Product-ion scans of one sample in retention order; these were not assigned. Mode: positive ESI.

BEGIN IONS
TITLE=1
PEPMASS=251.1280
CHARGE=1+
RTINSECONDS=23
251.125 100
191.107 46
191.070 38
81.070 37
95.086 34
205.121 33
84.960 29
121.101 27
232.927 27
163.075 27
END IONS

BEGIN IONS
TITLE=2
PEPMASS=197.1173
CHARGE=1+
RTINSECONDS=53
179.106 100
197.115 79
133.101 48
137.096 48
137.060 45
135.117 44
168.962 39
107.086 39
152.967 38
95.086 36
END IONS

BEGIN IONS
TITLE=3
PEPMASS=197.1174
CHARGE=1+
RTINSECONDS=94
179.106 100
197.115 72
133.101 46
135.117 46
137.060 44
107.086 41
137.096 33
123.081 33
95.086 32
161.096 30
END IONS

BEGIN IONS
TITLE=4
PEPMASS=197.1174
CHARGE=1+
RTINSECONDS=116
179.106 100
197.115 77
133.101 51
135.117 46
107.086 41
137.096 38
137.060 38
161.096 33
95.086 29
123.081 29
END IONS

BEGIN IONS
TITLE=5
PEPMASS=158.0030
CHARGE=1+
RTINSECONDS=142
125.003 100
97.008 26
106.992 12
98.060 3
129.979 3
148.019 3
78.997 3
112.112 2
111.969 2
112.076 2
END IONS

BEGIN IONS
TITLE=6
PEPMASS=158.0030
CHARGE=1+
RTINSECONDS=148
125.003 100
97.008 27
106.992 13
98.060 8
85.065 4
116.107 3
129.979 3
148.019 3
84.081 3
98.097 3
END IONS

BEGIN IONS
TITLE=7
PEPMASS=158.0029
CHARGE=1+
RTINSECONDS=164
125.003 100
97.008 27
106.992 13
98.060 7
148.018 3
78.997 2
129.979 2
134.972 2
124.047 2
143.013 1
END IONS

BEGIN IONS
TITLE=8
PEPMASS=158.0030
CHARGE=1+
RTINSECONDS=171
125.003 100
97.008 28
106.992 13
148.019 4
98.061 3
78.998 2
129.979 2
134.972 2
95.050 1
143.013 1
END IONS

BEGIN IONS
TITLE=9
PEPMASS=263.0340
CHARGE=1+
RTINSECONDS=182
258.028 100
240.018 46
230.034 15
232.049 7
222.006 4
248.044 4
212.023 3
214.039 3
250.060 2
263.034 2
END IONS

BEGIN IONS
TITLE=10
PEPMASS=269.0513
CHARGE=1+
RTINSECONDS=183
246.035 100
202.046 57
264.046 5
69.071 5
220.056 4
81.070 4
95.086 4
83.086 4
269.054 4
121.101 3
END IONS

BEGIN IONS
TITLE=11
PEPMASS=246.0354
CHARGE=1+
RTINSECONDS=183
246.035 100
202.046 60
240.910 10
228.195 7
220.056 6
84.960 5
212.915 4
222.968 3
222.932 3
70.066 2
END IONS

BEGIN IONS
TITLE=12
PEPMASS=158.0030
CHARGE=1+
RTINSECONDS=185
125.003 100
97.008 26
106.992 12
148.019 4
98.061 2
78.997 2
134.973 2
129.979 2
95.086 1
111.969 1
END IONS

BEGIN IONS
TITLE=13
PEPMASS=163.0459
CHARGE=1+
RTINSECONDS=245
140.030 100
163.046 58
139.982 25
116.966 9
138.034 6
135.080 5
105.034 5
122.019 5
107.086 5
121.101 3
END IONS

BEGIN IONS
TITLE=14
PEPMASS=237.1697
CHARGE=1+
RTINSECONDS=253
237.168 100
103.076 78
59.050 49
192.139 4
177.091 3
161.117 3
149.096 2
121.102 2
117.091 2
191.107 2
END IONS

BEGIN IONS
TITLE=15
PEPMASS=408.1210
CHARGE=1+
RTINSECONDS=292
86.097 100
243.134 14
279.171 12
408.119 10
166.086 5
69.071 4
120.081 4
143.106 2
117.998 1
289.297 1
END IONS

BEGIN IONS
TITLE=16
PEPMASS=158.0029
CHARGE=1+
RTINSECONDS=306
125.003 100
97.008 27
106.992 14
148.019 8
134.972 3
78.998 2
120.024 2
130.008 1
143.013 1
98.061 1
END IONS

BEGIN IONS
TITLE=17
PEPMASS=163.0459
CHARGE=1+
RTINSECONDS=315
140.030 100
163.046 62
139.982 16
116.966 6
138.034 6
122.019 5
135.081 4
105.034 4
107.086 4
145.101 3
END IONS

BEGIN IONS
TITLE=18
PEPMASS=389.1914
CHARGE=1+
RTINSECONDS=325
217.081 100
333.164 81
369.185 37
235.092 12
351.175 6
371.167 3
109.102 3
318.138 2
369.139 1
END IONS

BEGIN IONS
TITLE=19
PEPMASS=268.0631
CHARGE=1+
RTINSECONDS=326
245.047 100
263.058 28
227.037 24
268.063 16
160.990 11
142.979 8
250.053 5
244.956 2
199.041 2
227.078 1
END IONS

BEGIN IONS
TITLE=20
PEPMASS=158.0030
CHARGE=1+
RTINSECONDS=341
125.003 100
97.008 26
106.992 13
148.019 9
78.997 2
134.972 2
120.024 2
130.008 2
143.013 2
123.057 1
END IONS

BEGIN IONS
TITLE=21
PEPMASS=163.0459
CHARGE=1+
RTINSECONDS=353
140.030 100
163.046 66
139.982 14
138.034 6
116.966 5
122.019 4
107.086 4
135.081 4
121.101 3
105.034 3
END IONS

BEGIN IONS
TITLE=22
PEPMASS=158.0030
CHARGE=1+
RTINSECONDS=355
125.003 100
97.008 27
106.992 14
148.019 10
78.997 3
120.024 2
134.972 2
130.008 2
81.070 1
143.013 1
END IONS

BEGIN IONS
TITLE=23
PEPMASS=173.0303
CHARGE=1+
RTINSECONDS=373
150.014 100
122.020 50
149.941 17
173.030 10
99.004 8
167.951 7
90.904 5
145.035 4
132.004 4
150.062 2
END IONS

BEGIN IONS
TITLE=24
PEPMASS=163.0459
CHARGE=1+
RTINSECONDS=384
140.030 100
163.046 69
139.982 11
138.034 6
122.019 5
116.966 4
107.086 4
135.081 3
105.034 3
121.101 3
END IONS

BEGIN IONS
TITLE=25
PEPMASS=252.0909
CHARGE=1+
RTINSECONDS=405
247.085 100
229.074 27
203.096 17
246.928 16
221.105 12
131.974 9
252.090 8
155.975 8
84.960 7
234.184 7
END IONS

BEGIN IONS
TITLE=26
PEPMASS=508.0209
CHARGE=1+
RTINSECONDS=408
58.961 100
117.998 63
136.008 48
99.987 33
461.988 18
141.013 8
159.024 6
438.972 5
485.004 3
443.980 2
END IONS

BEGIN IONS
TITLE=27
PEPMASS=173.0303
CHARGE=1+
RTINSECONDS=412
150.014 100
122.019 49
149.941 15
173.030 11
99.004 8
167.951 7
145.035 5
90.904 5
132.003 4
145.101 3
END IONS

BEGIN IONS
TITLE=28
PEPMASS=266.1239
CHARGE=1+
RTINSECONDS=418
261.118 100
243.108 73
229.092 45
247.103 24
211.081 17
266.124 16
191.076 4
236.162 4
243.061 3
225.096 3
END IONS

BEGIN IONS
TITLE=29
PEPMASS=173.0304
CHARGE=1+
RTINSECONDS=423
150.014 100
122.020 52
149.941 17
173.030 12
99.004 9
167.951 6
145.035 5
90.904 5
132.004 4
131.086 3
END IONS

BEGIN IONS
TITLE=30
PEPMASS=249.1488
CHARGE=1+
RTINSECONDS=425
249.147 100
111.044 40
137.096 39
203.107 29
231.138 23
189.127 21
109.102 21
139.112 19
203.143 19
175.148 14
END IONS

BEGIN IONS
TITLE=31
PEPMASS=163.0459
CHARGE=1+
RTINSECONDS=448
140.030 100
163.046 72
139.982 8
138.034 7
121.101 5
122.019 5
107.086 4
105.034 3
135.081 3
145.101 3
END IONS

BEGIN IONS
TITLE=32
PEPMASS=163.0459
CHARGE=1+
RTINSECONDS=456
140.030 100
163.046 73
139.982 8
138.034 6
122.019 5
107.086 4
135.081 3
105.034 3
121.101 3
116.966 3
END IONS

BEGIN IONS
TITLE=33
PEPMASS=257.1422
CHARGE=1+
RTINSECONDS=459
257.143 100
201.080 98
200.077 55
93.029 5
83.062 3
199.084 2
240.196 2
84.961 1
93.071 1
84.065 1
END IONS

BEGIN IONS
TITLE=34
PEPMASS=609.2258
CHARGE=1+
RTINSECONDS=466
591.215 100
609.224 72
309.174 34
282.979 29
300.990 22
264.969 14
201.007 9
365.198 7
161.012 6
327.185 5
END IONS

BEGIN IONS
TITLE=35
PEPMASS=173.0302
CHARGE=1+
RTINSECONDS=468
150.014 100
122.019 52
149.941 14
173.030 12
99.004 9
145.035 6
167.951 5
90.904 4
132.003 4
131.930 2
END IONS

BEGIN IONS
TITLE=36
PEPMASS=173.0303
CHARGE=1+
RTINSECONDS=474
150.014 100
122.019 50
149.941 15
173.030 14
99.004 8
167.951 6
145.035 6
90.904 5
132.003 4
131.086 2
END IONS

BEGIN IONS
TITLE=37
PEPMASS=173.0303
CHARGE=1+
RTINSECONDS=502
150.014 100
122.019 50
173.030 14
149.941 11
99.004 8
145.035 7
167.951 4
132.003 4
90.904 3
145.101 2
END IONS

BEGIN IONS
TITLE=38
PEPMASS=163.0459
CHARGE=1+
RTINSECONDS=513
140.030 100
163.046 75
139.982 6
138.034 6
107.086 5
122.019 5
135.081 3
121.101 3
135.117 3
93.070 3
END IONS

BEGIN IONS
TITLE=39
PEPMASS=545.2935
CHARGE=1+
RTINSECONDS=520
545.294 100
185.042 90
331.100 69
201.037 44
157.047 38
184.034 32
527.283 23
431.189 16
275.073 15
345.115 13
END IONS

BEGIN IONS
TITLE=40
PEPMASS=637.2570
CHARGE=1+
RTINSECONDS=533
619.247 100
637.253 85
337.204 28
282.980 25
300.989 18
319.194 14
264.968 13
393.232 9
201.007 9
360.221 6
END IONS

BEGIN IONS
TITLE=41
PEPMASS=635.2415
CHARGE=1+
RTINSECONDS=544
635.241 100
353.200 36
371.211 21
335.189 11
282.979 10
264.969 8
300.990 7
409.228 6
376.216 5
617.231 4
END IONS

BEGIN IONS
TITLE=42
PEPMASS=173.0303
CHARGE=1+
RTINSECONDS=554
150.014 100
122.020 51
173.030 19
149.941 13
99.004 8
145.035 8
131.086 5
167.951 5
132.003 4
90.904 4
END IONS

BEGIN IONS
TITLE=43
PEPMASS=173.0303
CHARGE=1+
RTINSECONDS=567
150.014 100
122.019 50
173.030 19
149.941 13
145.035 9
99.004 8
167.951 5
132.004 4
131.086 4
90.904 4
END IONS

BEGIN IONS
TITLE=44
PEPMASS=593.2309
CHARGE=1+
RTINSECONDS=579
593.230 100
282.979 21
311.189 20
300.990 17
264.968 10
557.332 8
201.007 7
367.215 6
65.915 5
329.198 5
END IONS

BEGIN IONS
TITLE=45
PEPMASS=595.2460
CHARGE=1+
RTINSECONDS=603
595.246 100
282.980 31
300.990 24
313.205 16
331.216 14
264.969 13
201.007 10
161.012 6
369.231 6
143.002 6
END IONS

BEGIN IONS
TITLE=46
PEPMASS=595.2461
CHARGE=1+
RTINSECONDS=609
595.246 100
282.979 30
300.990 22
313.205 16
331.215 15
264.969 14
201.007 9
369.231 7
143.002 5
161.012 5
END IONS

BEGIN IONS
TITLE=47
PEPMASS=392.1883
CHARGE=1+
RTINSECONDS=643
369.172 100
351.161 20
392.188 19
349.146 7
271.063 7
367.157 2
333.151 2
331.135 2
387.183 1
259.100 1
END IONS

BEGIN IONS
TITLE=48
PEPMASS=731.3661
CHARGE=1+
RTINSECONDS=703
275.058 100
298.074 32
261.042 26
731.365 19
569.314 15
331.084 10
529.246 9
313.074 8
257.047 7
547.257 7
END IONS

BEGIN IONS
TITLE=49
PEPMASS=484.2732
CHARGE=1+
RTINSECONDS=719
410.272 100
438.267 18
408.256 16
451.298 15
89.964 3
392.258 3
89.060 3
146.974 3
100.113 3
172.006 2
END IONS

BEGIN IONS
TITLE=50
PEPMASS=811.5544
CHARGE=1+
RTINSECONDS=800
681.419 100
811.554 53
497.308 30
425.179 8
793.543 8
313.273 5
569.329 5
91.039 4
371.168 4
85.029 3
END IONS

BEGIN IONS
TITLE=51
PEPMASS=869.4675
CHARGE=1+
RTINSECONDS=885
583.252 100
767.360 63
270.986 48
869.460 47
329.029 29
851.452 25
387.035 21
655.273 21
286.981 20
168.954 19
END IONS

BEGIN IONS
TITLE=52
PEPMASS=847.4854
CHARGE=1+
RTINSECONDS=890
587.465 100
603.459 27
813.480 20
349.235 15
507.369 10
353.267 7
313.274 5
621.473 5
70.064 5
291.193 4
END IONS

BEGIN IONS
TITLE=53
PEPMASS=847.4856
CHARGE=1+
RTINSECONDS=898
587.465 100
813.478 24
603.460 24
349.235 11
313.273 8
507.365 8
579.283 6
353.266 6
575.248 6
291.194 5
END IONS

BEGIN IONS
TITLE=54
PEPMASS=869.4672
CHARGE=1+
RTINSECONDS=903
767.363 100
583.253 89
869.462 49
270.987 34
851.458 21
329.026 18
286.980 16
70.023 16
387.033 15
168.954 13
END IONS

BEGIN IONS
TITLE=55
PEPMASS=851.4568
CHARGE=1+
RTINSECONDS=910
851.456 100
583.253 50
329.028 17
270.986 12
595.215 11
313.174 9
313.273 3
288.997 3
301.212 3
329.063 2
END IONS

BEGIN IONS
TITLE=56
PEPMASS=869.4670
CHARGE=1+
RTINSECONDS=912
767.364 100
583.252 76
869.466 54
270.986 36
329.029 22
286.980 15
851.455 14
511.120 12
387.032 9
643.452 9
END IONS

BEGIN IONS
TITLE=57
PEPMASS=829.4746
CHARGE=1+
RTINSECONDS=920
603.460 100
291.193 30
365.230 12
829.473 8
67.052 5
347.219 4
591.245 3
313.273 3
353.265 3
573.236 2
END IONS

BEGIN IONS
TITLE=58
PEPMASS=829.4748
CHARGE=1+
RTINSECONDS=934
603.460 100
291.193 37
365.229 12
829.469 7
67.052 5
313.274 5
347.219 4
353.266 4
591.242 3
573.234 2
END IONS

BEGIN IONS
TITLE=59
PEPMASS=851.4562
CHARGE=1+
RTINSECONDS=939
851.455 100
583.252 53
329.028 16
595.217 10
270.985 10
313.174 9
301.212 3
313.274 2
288.998 2
198.965 2
END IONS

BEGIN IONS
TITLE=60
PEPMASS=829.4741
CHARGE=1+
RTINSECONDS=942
603.460 100
291.193 36
365.230 14
829.473 8
67.052 5
347.220 4
591.251 4
313.273 3
353.267 3
579.280 2
END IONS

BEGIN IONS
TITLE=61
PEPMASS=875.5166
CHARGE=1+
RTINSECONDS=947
615.496 100
631.491 44
841.511 25
649.502 17
507.369 11
377.266 10
313.273 8
603.278 7
613.478 7
353.266 6
END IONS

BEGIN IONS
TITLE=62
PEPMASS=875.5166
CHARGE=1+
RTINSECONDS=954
615.496 100
631.493 41
841.512 20
649.503 16
507.364 11
377.266 9
635.411 8
319.225 7
579.280 7
613.479 6
END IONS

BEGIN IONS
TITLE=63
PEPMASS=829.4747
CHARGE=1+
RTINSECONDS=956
603.460 100
291.193 29
365.229 13
829.469 8
67.052 5
347.218 4
591.245 4
313.275 3
353.266 2
573.234 2
END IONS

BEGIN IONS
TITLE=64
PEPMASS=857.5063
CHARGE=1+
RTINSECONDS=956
631.491 100
319.224 29
393.260 12
857.500 11
375.249 5
313.274 5
507.365 5
70.065 4
619.275 4
601.263 2
END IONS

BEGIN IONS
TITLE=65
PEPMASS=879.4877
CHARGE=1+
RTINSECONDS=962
879.486 100
583.252 57
329.028 20
270.986 12
623.247 10
341.207 8
301.212 3
288.997 2
198.965 2
286.981 2
END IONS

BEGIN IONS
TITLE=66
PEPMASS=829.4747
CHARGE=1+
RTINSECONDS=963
603.460 100
291.193 41
365.230 14
829.474 7
67.052 5
347.219 5
313.273 4
353.267 3
591.245 3
579.279 2
END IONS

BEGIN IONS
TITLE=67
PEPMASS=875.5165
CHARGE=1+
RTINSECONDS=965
615.496 100
631.490 37
841.512 19
377.267 12
649.503 12
507.365 9
613.481 7
313.275 7
319.225 7
353.266 6
END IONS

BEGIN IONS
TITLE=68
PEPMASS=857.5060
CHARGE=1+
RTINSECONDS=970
631.491 100
319.224 37
393.261 14
857.503 10
313.274 5
375.251 4
619.276 4
353.266 3
507.368 2
601.266 2
END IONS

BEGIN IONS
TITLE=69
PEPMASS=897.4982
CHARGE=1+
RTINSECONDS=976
583.252 100
767.362 81
897.496 72
270.986 34
329.028 23
879.495 19
286.980 18
655.277 18
69.973 14
781.373 13
END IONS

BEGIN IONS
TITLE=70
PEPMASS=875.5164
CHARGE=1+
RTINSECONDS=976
615.496 100
631.491 36
841.514 24
649.503 16
377.265 13
313.274 11
507.364 10
353.265 7
603.279 6
579.282 5
END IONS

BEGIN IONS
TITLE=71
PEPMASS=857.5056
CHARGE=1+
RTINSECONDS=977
631.491 100
319.224 32
393.261 12
857.504 9
375.251 4
619.277 4
313.273 3
601.259 2
579.280 2
353.267 2
END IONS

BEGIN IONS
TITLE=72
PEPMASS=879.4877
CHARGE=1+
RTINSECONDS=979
879.487 100
583.253 43
329.027 14
623.247 9
270.986 8
341.205 5
301.212 2
286.982 2
288.997 2
198.965 1
END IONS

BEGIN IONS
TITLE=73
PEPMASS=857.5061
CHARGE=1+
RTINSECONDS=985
631.491 100
319.224 30
393.261 12
857.500 9
313.274 5
375.250 4
619.276 4
353.266 3
579.280 2
601.265 2
END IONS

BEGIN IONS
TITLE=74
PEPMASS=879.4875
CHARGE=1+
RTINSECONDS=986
879.487 100
583.253 46
329.028 17
270.986 9
623.249 8
341.206 6
288.996 3
301.213 2
198.965 1
286.982 1
END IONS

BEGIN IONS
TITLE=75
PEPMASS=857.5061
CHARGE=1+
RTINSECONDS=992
631.491 100
319.224 27
393.261 12
857.503 8
619.275 4
375.251 4
353.266 3
313.273 3
601.265 2
507.366 2
END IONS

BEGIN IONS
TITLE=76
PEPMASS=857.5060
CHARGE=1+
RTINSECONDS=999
631.491 100
319.225 30
393.261 13
857.505 9
375.250 5
313.274 4
353.265 3
619.276 3
69.973 3
71.086 2
END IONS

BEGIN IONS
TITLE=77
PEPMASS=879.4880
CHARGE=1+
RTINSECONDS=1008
879.487 100
583.253 46
329.027 16
623.248 13
270.986 10
341.206 8
288.997 3
198.965 2
286.982 2
90.977 1
END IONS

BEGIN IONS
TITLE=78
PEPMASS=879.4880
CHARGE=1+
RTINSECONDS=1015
879.488 100
583.253 54
329.028 15
623.248 12
270.987 10
341.208 8
288.997 2
521.306 2
198.965 2
265.963 1
END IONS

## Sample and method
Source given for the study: environmental samples
Material: algae extract
Extract: PPL solid-phase extraction
Method: laboratory 7
Study: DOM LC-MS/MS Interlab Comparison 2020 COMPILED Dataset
